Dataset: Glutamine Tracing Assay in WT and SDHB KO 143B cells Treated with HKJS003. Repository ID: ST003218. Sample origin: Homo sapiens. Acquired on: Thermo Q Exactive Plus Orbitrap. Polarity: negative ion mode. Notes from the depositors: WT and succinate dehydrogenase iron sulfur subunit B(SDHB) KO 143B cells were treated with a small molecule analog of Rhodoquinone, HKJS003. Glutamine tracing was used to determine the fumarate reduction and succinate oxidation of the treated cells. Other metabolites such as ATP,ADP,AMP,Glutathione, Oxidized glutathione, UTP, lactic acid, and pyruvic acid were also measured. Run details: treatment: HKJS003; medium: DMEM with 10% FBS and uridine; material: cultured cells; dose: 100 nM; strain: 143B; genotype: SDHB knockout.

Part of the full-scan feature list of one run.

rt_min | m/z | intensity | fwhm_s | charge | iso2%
0.67 | 76.987 | 5.2e4 | 7 | - | -
0.67 | 135.030 | 5.2e4 | 6 | - | -
0.69 | 115.075 | 3.4e5 | 20 | - | -
0.74 | 91.029 | 4.6e5 | 9 | - | -
0.74 | 75.007 | 4.3e5 | 7 | - | -
0.74 | 76.969 | 3.6e5 | 19 | - | -
0.74 | 136.051 | 2.3e5 | 4 | - | -
0.74 | 146.054 | 6.4e4 | 10 | - | -
0.74 | 110.043 | 6.2e4 | 23 | - | -
0.82 | 196.062 | 5.1e4 | 20 | - | -
0.84 | 136.051 | 2.1e5 | 4 | - | -
0.84 | 135.030 | 6.1e4 | 6 | - | -
0.84 | 158.046 | 5.6e4 | 7 | - | -
0.84 | 76.987 | 5.5e4 | 6 | - | -
0.96 | 136.050 | 1.4e5 | 7 | - | -
1.01 | 200.173 | 6.1e4 | 57 | - | -
1.01 | 325.168 | 5.5e4 | 30 | - | -
1.04 | 76.969 | 3.8e5 | 13 | - | -
1.04 | 121.028 | 2.7e5 | 34 | - | -
1.04 | 85.028 | 1.9e5 | 31 | - | -
1.06 | 93.033 | 4.5e5 | 7 | - | -
1.06 | 136.051 | 2.4e5 | 6 | - | -
1.06 | 213.089 | 1.0e5 | 18 | - | -
1.06 | 116.024 | 8.7e4 | 16 | - | -
1.06 | 184.062 | 7.9e4 | 18 | - | -
1.06 | 133.059 | 5.8e4 | 15 | - | -
1.06 | 156.056 | 5.4e4 | 18 | - | -
1.06 | 203.093 | 5.2e4 | 13 | - | -
1.13 | 115.075 | 3.4e5 | 15 | 1 | -
1.13 | 121.028 | 2.5e5 | 7 | 1 | -
1.13 | 76.003 | 9.7e4 | 7 | - | -
1.16 | 93.033 | 4.4e5 | 10 | - | -
1.18 | 243.899 | 1.0e5 | 81 | - | -
1.23 | 121.028 | 2.7e5 | 22 | - | -
1.23 | 136.050 | 1.8e5 | 6 | - | -
1.25 | 129.091 | 3.4e5 | 34 | - | -
1.28 | 115.075 | 3.3e5 | 6 | - | -
1.33 | 129.091 | 3.2e5 | 4 | - | -
1.33 | 136.050 | 1.9e5 | 6 | - | -
1.33 | 76.003 | 6.6e4 | 6 | - | -
